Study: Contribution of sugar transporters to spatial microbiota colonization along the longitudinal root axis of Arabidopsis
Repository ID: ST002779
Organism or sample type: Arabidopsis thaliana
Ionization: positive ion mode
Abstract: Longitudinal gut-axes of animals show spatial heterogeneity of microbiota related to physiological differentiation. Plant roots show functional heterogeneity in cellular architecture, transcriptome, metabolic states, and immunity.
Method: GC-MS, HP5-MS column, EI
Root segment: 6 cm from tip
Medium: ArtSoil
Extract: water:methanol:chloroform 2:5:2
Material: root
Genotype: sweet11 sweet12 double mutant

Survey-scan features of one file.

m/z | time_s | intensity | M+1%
116.0 | 576 | 2.2e4 | -
216.1 | 576 | 1.9e4 | -
156.1 | 579 | 8.0e4 | 15
141.1 | 583 | 1.9e4 | 12
201.2 | 590 | 2.8e4 | 17
117.1 | 594 | 7.4e4 | 12
129.0 | 594 | 1.7e4 | -
218.1 | 594 | 1.4e5 | -
219.1 | 594 | 1.3e5 | 24
73.1 | 594 | 1.2e5 | 10
291.1 | 594 | 5.6e4 | -
292.1 | 594 | 3.3e4 | -
101.0 | 594 | 3.2e4 | -
128.1 | 594 | 2.0e4 | -
73.1 | 599 | 4.9e4 | -
221.1 | 600 | 5.8e4 | 23
281.0 | 600 | 2.2e4 | 30
201.1 | 602 | 3.2e4 | 17
160.0 | 613 | 1.9e4 | 14
218.1 | 623 | 1.9e4 | 23
243.1 | 628 | 1.9e4 | 25
73.1 | 646 | 3.4e4 | -
155.1 | 647 | 4.8e4 | 17
415.1 | 654 | 6.6e4 | 42
341.0 | 654 | 4.7e4 | 33
281.0 | 654 | 2.1e5 | 29
327.0 | 654 | 8.2e4 | 30
503.2 | 654 | 5.1e4 | 52
399.0 | 654 | 2.9e4 | 37
221.1 | 654 | 2.6e4 | 23
417.1 | 654 | 2.1e4 | 32
505.2 | 654 | 1.7e4 | 38
147.1 | 655 | 3.9e5 | 16
73.1 | 655 | 3.7e5 | 9
175.0 | 655 | 4.3e4 | 17
101.0 | 655 | 3.2e4 | 13
265.1 | 655 | 2.9e4 | 27
217.1 | 655 | 2.8e4 | 21
117.0 | 655 | 2.4e4 | 14
131.0 | 655 | 1.9e4 | -
233.1 | 656 | 1.9e5 | 20
245.1 | 656 | 9.8e4 | 22
189.1 | 656 | 7.4e4 | -
190.1 | 656 | 6.5e4 | -
133.0 | 656 | 5.4e4 | -
191.1 | 656 | 5.1e4 | 21
335.1 | 656 | 4.2e4 | 30
307.1 | 656 | 3.3e4 | 33
263.1 | 656 | 2.4e4 | 26
171.0 | 656 | 2.1e4 | 16
306.1 | 656 | 1.6e4 | -
73.1 | 662 | 5.2e4 | 11
117.1 | 662 | 3.1e4 | 14
116.1 | 662 | 1.8e4 | -
159.1 | 667 | 1.5e5 | 16
73.1 | 667 | 8.9e4 | 10
83.1 | 667 | 8.1e4 | 8
155.1 | 667 | 8.0e4 | 13
97.1 | 667 | 7.1e4 | 9
75.0 | 667 | 6.3e4 | -
216.1 | 667 | 5.3e4 | 26
245.1 | 667 | 4.8e4 | 24
143.0 | 667 | 4.4e4 | 16
69.1 | 667 | 3.2e4 | -
117.0 | 667 | 3.1e4 | 11
139.1 | 667 | 3.0e4 | 13
231.1 | 667 | 2.2e4 | 19
213.1 | 667 | 2.0e4 | -
125.1 | 667 | 2.0e4 | 17
111.1 | 667 | 1.8e4 | 12
127.1 | 667 | 1.6e4 | -
215.1 | 667 | 4.6e4 | -
174.1 | 669 | 1.6e4 | -
232.1 | 675 | 2.3e5 | 20
218.1 | 675 | 4.0e4 | 23
100.1 | 675 | 3.1e4 | 14
202.1 | 675 | 1.8e4 | 22
188.1 | 675 | 1.8e4 | -
73.1 | 675 | 1.4e5 | 10
147.1 | 676 | 1.0e5 | 18
156.1 | 676 | 4.7e5 | 14
258.1 | 676 | 5.3e4 | 21
230.1 | 676 | 4.2e4 | 21
84.1 | 677 | 2.6e4 | 10
174.1 | 680 | 1.2e5 | 18
304.2 | 680 | 4.1e4 | 31
97.1 | 683 | 4.0e4 | 10
117.0 | 683 | 2.7e4 | 14
159.1 | 683 | 1.8e4 | 14
157.0 | 683 | 1.6e4 | 18
83.1 | 683 | 1.6e4 | -
173.1 | 683 | 5.7e4 | 19
73.1 | 683 | 5.4e4 | 11
155.1 | 683 | 4.2e4 | -
229.1 | 683 | 2.0e4 | 21
245.1 | 683 | 2.0e4 | 21
231.1 | 683 | 1.7e4 | 22
263.2 | 688 | 8.5e4 | 21
239.0 | 691 | 1.8e4 | 21
221.1 | 697 | 3.9e4 | 21
217.1 | 701 | 5.0e4 | 23
383.2 | 707 | 2.1e4 | 27
363.1 | 707 | 1.8e4 | 20
148.1 | 708 | 1.9e5 | 14
174.1 | 708 | 9.2e4 | 14
133.1 | 708 | 1.7e4 | -
239.0 | 722 | 2.3e4 | 21
342.2 | 723 | 3.3e4 | 36
84.0 | 731 | 1.7e4 | -
246.1 | 731 | 3.0e5 | 21
73.1 | 731 | 8.4e4 | 11
128.1 | 731 | 5.7e4 | -
156.1 | 731 | 4.5e4 | 18
230.1 | 731 | 3.1e4 | 21
348.2 | 731 | 2.1e4 | 31
257.2 | 743 | 2.0e4 | 22
117.0 | 743 | 1.7e4 | 13
73.1 | 750 | 8.4e4 | 10
221.1 | 750 | 5.9e4 | 23
281.0 | 750 | 5.1e4 | 27
401.0 | 750 | 4.1e4 | 39
415.1 | 750 | 1.7e4 | 44
355.1 | 750 | 1.7e5 | 35
116.1 | 760 | 4.2e4 | -
141.1 | 760 | 2.4e4 | -
188.1 | 760 | 2.1e4 | -
73.1 | 760 | 6.8e4 | -
231.1 | 760 | 4.2e4 | 23
132.1 | 760 | 2.2e4 | -
103.1 | 769 | 2.5e4 | 11
217.1 | 769 | 2.9e4 | 23
307.1 | 769 | 2.1e4 | 29
156.1 | 771 | 1.9e4 | -
155.1 | 771 | 1.6e4 | -
173.1 | 772 | 2.7e4 | 16
268.1 | 774 | 2.1e4 | 25
277.2 | 775 | 3.8e4 | 26
292.2 | 775 | 1.9e4 | 24
97.1 | 778 | 2.1e4 | 14
204.1 | 782 | 1.1e5 | 20
217.1 | 782 | 1.1e5 | 21
73.1 | 782 | 9.5e4 | 10
191.1 | 782 | 2.2e4 | 21
129.0 | 782 | 1.9e4 | -
189.0 | 782 | 1.7e4 | 23
333.2 | 782 | 3.0e4 | 31
221.1 | 785 | 2.2e4 | 24
131.0 | 795 | 1.9e4 | -
147.1 | 795 | 2.5e5 | 17
73.1 | 795 | 2.3e5 | 10
205.1 | 795 | 1.3e5 | 20
227.1 | 795 | 1.2e5 | 23
203.1 | 795 | 9.2e4 | -
204.1 | 795 | 5.6e4 | -
317.2 | 795 | 5.1e4 | 32
156.1 | 795 | 4.1e4 | -
133.0 | 795 | 2.6e4 | -
155.1 | 795 | 2.6e4 | -
128.1 | 795 | 2.4e4 | -
216.1 | 795 | 2.1e4 | -
157.1 | 795 | 1.7e4 | -
126.0 | 795 | 1.6e4 | -
217.1 | 796 | 2.4e5 | -
319.2 | 796 | 1.2e5 | 29
103.1 | 796 | 8.5e4 | 11
307.2 | 796 | 6.9e4 | 30
218.1 | 796 | 6.6e4 | -
129.1 | 796 | 5.7e4 | -
189.1 | 796 | 5.0e4 | -
117.0 | 796 | 3.5e4 | 12
219.1 | 796 | 2.5e4 | 18
191.1 | 796 | 2.4e4 | 19
277.1 | 796 | 2.1e4 | 32
243.1 | 796 | 1.9e4 | -
332.2 | 796 | 1.8e4 | 35
117.0 | 806 | 1.9e4 | 17
243.1 | 810 | 8.8e4 | 21
171.1 | 810 | 8.2e4 | 20
100.0 | 810 | 3.7e4 | -
186.1 | 810 | 3.4e4 | -
217.1 | 811 | 4.0e4 | -
333.1 | 811 | 2.2e4 | -
292.1 | 811 | 1.9e4 | -
103.0 | 811 | 1.6e4 | 14
205.1 | 811 | 3.5e4 | 20
299.1 | 812 | 2.5e4 | 23
357.1 | 812 | 2.3e4 | 27
128.1 | 813 | 3.7e4 | -
139.0 | 813 | 1.7e4 | -
156.1 | 814 | 4.1e5 | 16
155.1 | 814 | 1.9e5 | -
245.1 | 814 | 1.3e5 | 21
203.1 | 814 | 5.7e4 | -
347.2 | 814 | 3.4e4 | 31
131.0 | 814 | 3.3e4 | -
229.1 | 814 | 2.6e4 | -
145.1 | 814 | 2.1e4 | -
126.1 | 814 | 2.1e4 | -
227.1 | 814 | 2.0e4 | -
100.0 | 814 | 1.8e4 | -
